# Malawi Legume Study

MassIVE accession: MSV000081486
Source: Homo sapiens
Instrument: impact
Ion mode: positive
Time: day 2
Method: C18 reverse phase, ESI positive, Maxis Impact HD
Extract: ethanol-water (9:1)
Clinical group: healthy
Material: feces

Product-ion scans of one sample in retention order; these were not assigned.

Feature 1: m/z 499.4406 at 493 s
97.1056 16
111.1125 8
121.0996 19
122.1106 7
123.1192 8
125.1311 11
127.1099 7
151.1136 10
153.1620 8
165.1271 18
167.1425 12
169.1225 8
175.1500 14
181.1535 10
183.1385 9
183.1732 8
185.1545 21
193.1606 7
221.1943 8
225.0460 7
226.9543 16
245.2256 26
246.2364 15
263.2373 40
281.2493 39
299.2603 100
496.3066 26
497.3104 14

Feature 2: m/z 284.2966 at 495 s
79.0571 5
84.0822 7
98.0958 6
109.0952 3
133.0920 3
139.0632 4
199.1690 6
209.0848 3
218.9176 3
240.0803 4
266.2798 3
284.2970 100

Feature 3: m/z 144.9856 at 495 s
85.0401 6
104.0479 6
121.9668 100
123.9641 7
131.9600 10
144.9838 29

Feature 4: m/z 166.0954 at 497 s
81.0430 3
107.0447 3
124.0883 88
125.0754 7
143.1199 3
148.0856 5
151.0514 3
166.0987 100

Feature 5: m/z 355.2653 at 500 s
77.0055 5
107.0722 5
129.0672 4
132.0941 4
145.1000 13
147.1113 4
151.9915 7
153.0903 6
181.0907 6
184.8912 5
211.1307 5
213.0826 5
218.9330 6
247.1132 5
247.1733 5
255.0537 4
259.1667 5
260.1594 5
275.1954 4
316.1888 4
317.2057 5
337.2504 9
338.2495 6
351.8430 6
352.9225 5
353.1642 6
353.2638 9
355.2688 100

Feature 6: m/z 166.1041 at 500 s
107.0601 5
123.0967 5
124.0877 100
125.0898 15
149.0777 4
150.9989 5

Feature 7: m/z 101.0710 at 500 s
83.0867 13
84.0405 2
101.0724 100

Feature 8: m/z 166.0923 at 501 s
85.0459 4
109.0982 4
116.1117 5
124.0865 100
125.0741 11
125.0864 11
146.9644 4
148.0882 8
149.0957 3

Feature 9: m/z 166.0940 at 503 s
84.0465 5
107.0594 5
118.0620 4
124.0887 100
125.0803 13
126.0766 3
131.0847 4
136.1527 4
149.0984 4
151.0126 3
152.0440 4

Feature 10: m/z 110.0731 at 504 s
88.0005 13
93.0456 11
97.0125 45
97.0991 7
106.0142 20
110.0711 100

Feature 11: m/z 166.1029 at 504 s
84.9590 3
123.0910 7
124.0536 5
124.0878 100
125.0750 16
148.0839 5
150.0660 4

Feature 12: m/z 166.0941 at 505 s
81.0419 4
83.0579 4
84.0453 3
107.0619 6
110.0649 3
121.0888 3
124.0880 100
125.0721 6
148.0875 6
149.0353 4

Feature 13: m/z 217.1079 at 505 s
80.9505 15
110.0635 9
129.0749 10
158.9658 8
174.1001 9
175.1215 6
176.1051 6
178.0951 8
182.1159 6
187.0989 10
190.1334 10
200.1466 7
217.1053 100

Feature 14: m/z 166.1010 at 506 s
81.0349 2
84.0462 6
124.0881 61
125.0692 3
125.0869 5
148.0859 7
166.0996 100

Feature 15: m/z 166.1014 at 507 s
83.0593 4
107.0608 4
108.0641 2
124.0887 54
125.0670 2
125.0828 3
126.0737 2
126.1040 2
134.0659 3
148.0887 3
149.0694 5
150.0678 2
166.0989 100

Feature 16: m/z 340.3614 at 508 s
123.0871 2
124.1023 2
163.0759 4
167.0703 2
190.1035 2
191.9044 2
251.1368 2
296.1517 2
317.1136 2
337.0963 2
338.1111 48
338.1732 2
340.3602 100

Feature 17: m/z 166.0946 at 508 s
85.0595 2
107.0683 2
109.0747 2
113.1100 3
120.9724 2
124.0881 56
148.0878 8
166.0986 100

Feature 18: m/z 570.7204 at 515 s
90.9730 6
132.9885 5
168.0350 5
175.1288 5
186.1221 7
215.1404 11
216.9139 6
243.9425 7
244.1642 6
253.0937 5
258.1741 6
273.1873 6
282.1433 6
282.2850 6
300.2842 10
302.2036 6
312.3501 6
336.9141 6
337.0935 9
339.0487 6
340.1733 6
363.8608 6
365.1479 9
425.0524 6
535.4349 6
550.6978 6
554.2588 6
570.7209 100

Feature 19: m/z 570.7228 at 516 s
81.0297 10
87.9762 6
117.0889 11
175.1287 11
186.1180 10
195.9693 6
198.0234 5
222.9525 5
233.1698 9
234.1684 5
244.2436 6
267.1682 5
268.9699 5
273.1898 6
274.1914 6
282.2812 9
291.1824 5
301.2963 7
302.2014 6
303.2249 5
410.9100 6
441.8345 6
551.4016 5
567.2899 8
567.5820 5
568.5641 8
568.7596 5
570.7195 100

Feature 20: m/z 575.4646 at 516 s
80.9470 7
132.9847 10
164.0187 10
175.1336 7
184.8911 15
206.1445 10
215.9988 7
226.9438 10
241.8564 7
242.8458 11
243.2020 8
250.9755 7
277.2191 8
295.2214 18
321.2416 8
336.9430 7
337.1050 11
351.9741 11
415.0925 7
447.8969 7
519.3028 7
536.4576 7
571.0515 9
572.3792 9
573.1473 8
573.3465 21
573.4908 23
575.4630 100

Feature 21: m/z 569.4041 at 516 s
81.0303 54
87.9782 48
90.9777 50
145.1075 63
147.0208 63
152.0349 59
158.9650 100
159.0282 59
175.1302 63
184.8893 91
205.9919 48
215.1455 63
226.9514 63
247.8295 52
251.1124 63
252.8796 65
273.1735 61
282.2741 78
284.2720 52
286.8131 50
337.1065 56
339.2914 50
360.2548 54
389.2717 98
545.4415 50
561.3771 54
563.0804 56
566.6154 69

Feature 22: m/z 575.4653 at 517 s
87.0443 8
123.0492 3
137.0575 4
148.8793 4
162.8504 3
164.9193 4
184.8870 4
215.9462 4
232.0654 4
233.0293 8
282.2502 3
295.2196 8
303.0798 4
307.9781 3
315.0211 5
322.2525 6
338.1201 4
363.0718 4
389.9070 4
493.9429 4
508.2640 3
524.8596 4
572.0579 8
572.4088 4
573.3655 11
573.4060 4
573.4962 19
575.4656 100

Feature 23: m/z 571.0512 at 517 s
81.0316 27
87.0448 7
117.0908 7
164.0107 8
175.1286 9
195.9679 10
227.2345 8
233.1734 7
247.8263 21
257.0381 8
312.3301 12
313.1932 11
321.2447 14
331.2275 8
331.9264 7
332.0624 7
336.9302 9
352.8054 7
380.2511 9
383.8279 8
438.7956 8
446.3555 7
500.5381 7
503.3203 7
507.2859 11
561.1224 10
568.5573 13
571.0551 100

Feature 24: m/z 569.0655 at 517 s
81.0296 91
90.9780 58
95.0885 63
117.0882 72
157.1020 43
161.1171 43
175.1304 73
186.1275 100
226.9505 98
253.1410 60
256.1646 43
267.8284 42
274.1808 40
282.2726 75
295.9092 52
300.2866 67
329.1804 43
331.7257 45
337.1048 60
431.9038 55
432.1273 51
438.2742 43
530.6057 72
565.5817 55
566.5885 45

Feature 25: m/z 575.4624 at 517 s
87.0425 11
185.1185 9
195.9661 5
198.9164 5
226.9517 10
231.1121 5
234.0211 5
241.1083 5
287.8253 5
297.1136 7
308.1093 5
321.2429 15
324.2984 5
344.1315 5
347.7808 4
348.3438 5
365.1308 9
391.8900 4
462.2575 5
551.3504 5
557.0848 5
572.3828 6
572.8343 7
573.3607 20
573.4482 10
573.4841 8
573.5128 6
575.4657 100

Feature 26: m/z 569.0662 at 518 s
81.0219 57
90.9778 69
99.0839 67
117.0783 57
157.1145 61
185.1206 84
186.1264 65
198.9102 90
205.1143 71
215.1447 92
273.1640 65
273.6991 69
280.9580 59
282.2696 63
283.2874 55
330.1699 57
343.2210 59
344.8992 61
371.1686 75
373.2473 94
416.9499 59
479.9339 61
508.3363 67
555.3964 100
563.3573 57
565.4072 61
566.5820 57
566.6102 73

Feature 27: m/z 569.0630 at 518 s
81.0323 60
99.0786 37
117.0913 67
184.8854 43
185.1620 31
186.1230 79
199.0189 34
226.9199 33
226.9475 100
244.1648 36
273.1846 35
302.2075 40
302.7034 37
310.3022 31
325.2129 42
341.9146 37
353.1642 45
354.4045 34
362.9185 59
380.2488 45
430.9052 38
431.9221 40
445.7440 34
495.1114 37
497.2950 48
566.5435 37
566.5926 67
567.3862 41

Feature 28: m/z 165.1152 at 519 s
83.0602 13
84.0465 5
97.0765 3
107.0611 9
123.0614 5
124.0868 94
125.0709 11
136.0798 5
138.0957 4
148.0838 9
149.0781 8
150.0583 3
155.0995 6
165.1126 100

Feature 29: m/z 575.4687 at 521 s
83.0848 9
87.0428 8
111.0825 9
181.1325 7
184.8991 8
185.8905 9
197.1527 10
213.9891 9
242.8549 8
295.2267 8
307.9790 9
321.2376 17
322.2285 9
336.9239 8
338.1159 8
379.2433 8
387.1952 9
414.7846 11
502.0786 9
504.4341 8
505.4542 9
571.8870 9
572.0381 13
573.1116 9
573.3604 9
573.5051 10
573.7051 11
575.4641 100

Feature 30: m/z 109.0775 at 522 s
97.0114 12
105.9984 7
109.0741 100

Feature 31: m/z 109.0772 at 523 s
97.0086 12
109.0754 100

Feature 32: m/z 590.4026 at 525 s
81.0276 5
175.1309 9
176.0732 4
184.8885 3
186.0813 4
215.1458 8
248.1623 4
270.9807 3
273.1873 3
288.9028 5
309.2262 4
310.3109 5
321.8114 4
344.1841 4
389.2487 4
400.1894 3
456.8280 3
457.9460 3
584.8173 3
586.9462 5
587.4048 4
587.4599 7
587.5483 100
588.3867 12
588.5502 47
588.8857 5
590.4042 58

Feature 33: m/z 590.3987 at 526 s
81.0309 9
117.0921 13
175.1361 6
186.1214 13
215.1437 4
244.1677 9
247.8344 4
273.1898 5
302.2077 5
325.8475 3
331.2274 4
348.7185 4
352.7909 4
388.8483 3
429.2781 5
587.5479 100
588.3876 5
588.4155 5
588.5497 50
590.4019 69

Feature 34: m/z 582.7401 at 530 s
81.0329 59
83.0857 36
87.0337 51
97.1014 37
109.0994 36
117.0885 73
118.0953 77
137.0971 47
139.1427 70
163.1166 53
166.1316 40
180.1456 36
184.8932 40
198.1615 40
200.1259 42
215.1456 100
233.1721 48
247.0919 47
263.2377 48
279.2392 40
288.6971 43
299.2542 70
325.2323 57
371.2452 38
371.9249 41
400.2600 38
438.2924 38
467.9180 40

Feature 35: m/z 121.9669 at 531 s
93.0494 10
95.0599 6
103.9548 4
121.9647 100

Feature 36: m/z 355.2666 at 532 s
82.0209 55
90.9755 100
99.0718 55
100.1089 40
107.0869 60
111.0392 64
119.0763 62
137.0919 57
156.9784 43
171.0981 45
174.1326 55
184.0741 50
186.0754 55
213.1626 71
216.9238 43
219.0169 69
219.9349 45
230.1384 86
231.1229 40
235.1720 40
239.1777 71
253.1289 50
260.1879 69
308.9304 60
318.1563 67
335.7435 45
342.1294 48
353.1578 86

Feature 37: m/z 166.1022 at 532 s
84.0451 5
107.0620 6
124.0866 100
125.0727 8
148.0872 9
149.0877 4

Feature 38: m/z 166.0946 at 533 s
124.0859 71
125.0880 11
148.0875 5
149.0737 3
149.0884 4
166.0972 100

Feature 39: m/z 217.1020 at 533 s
90.9781 7
110.0843 4
133.9308 3
159.0936 4
164.0818 5
175.1111 3
189.0970 4
200.0789 3
217.1049 100

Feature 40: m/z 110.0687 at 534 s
88.0034 18
97.0106 64
106.0164 41
110.0705 100

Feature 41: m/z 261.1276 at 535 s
122.0869 14
124.0859 6
126.0310 7
128.9476 5
133.0763 5
138.1024 7
161.0882 8
182.9004 8
191.1112 5
205.0825 5
220.1263 8
241.2835 5
245.1034 9
259.1329 5
261.1305 100

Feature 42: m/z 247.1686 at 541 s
123.1127 3
124.0869 100
125.0876 4
148.0860 16
149.0872 4
165.1114 11
179.0280 3
188.1170 5
206.1366 10
247.1685 21

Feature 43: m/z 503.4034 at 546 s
89.0648 42
128.9531 33
162.9985 52
165.1450 28
168.0414 30
181.0820 56
182.0889 32
184.8892 26
190.8938 32
195.9654 26
200.9393 38
216.8608 24
252.8733 36
256.8937 29
263.9557 31
271.1203 26
337.1070 100
346.7892 27
353.7978 24
367.1551 38
369.0053 27
388.8713 28
435.2632 29
457.2761 38
457.8665 24
483.4476 26
501.1577 38
501.3410 60

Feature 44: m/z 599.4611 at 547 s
117.0887 12
125.1346 18
126.1377 11
133.0849 16
157.1203 10
169.1206 10
200.9543 14
205.1117 11
226.9513 14
281.2564 18
287.0889 9
321.1465 9
321.2399 51
322.2462 15
338.1038 9
343.1903 11
343.2231 95
344.2187 13
362.9288 25
368.9485 22
373.1760 13
431.3699 10
489.7676 11
492.7717 11
584.4251 9
596.8897 16
597.3307 11
599.4618 100

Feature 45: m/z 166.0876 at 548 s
84.0447 12
107.0608 12
124.0868 100
125.0806 11
126.1000 3
148.0835 7
149.0875 11

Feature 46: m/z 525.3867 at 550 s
90.9753 24
115.0759 7
141.1142 7
147.9999 7
164.9270 7
181.0744 10
182.8940 10
184.8889 8
195.9709 16
211.0901 7
221.0773 7
226.9214 7
244.8177 7
245.1096 9
245.1510 26
246.1521 14
254.1017 10
297.1717 8
305.9776 7
325.2039 19
344.8260 8
367.1601 7
403.0651 7
478.9457 7
523.2281 10
523.3084 7
523.6079 14
525.3903 100

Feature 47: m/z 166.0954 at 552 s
81.0418 4
83.0587 3
84.0456 5
124.0866 100
125.0774 7
166.0981 94

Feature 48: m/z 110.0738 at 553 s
83.0620 7
97.0094 8
99.9725 8
110.0725 100

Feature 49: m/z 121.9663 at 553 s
79.0554 6
95.0612 3
121.9658 100

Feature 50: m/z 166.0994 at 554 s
84.0445 8
107.0601 4
109.0757 4
124.0860 90
125.0684 3
125.0889 8
148.0849 12
166.0965 100

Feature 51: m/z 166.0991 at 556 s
86.0978 2
107.0593 5
122.9916 3
123.0903 5
124.0870 72
125.0773 6
125.0927 9
148.0874 8
149.0713 3
166.0967 100
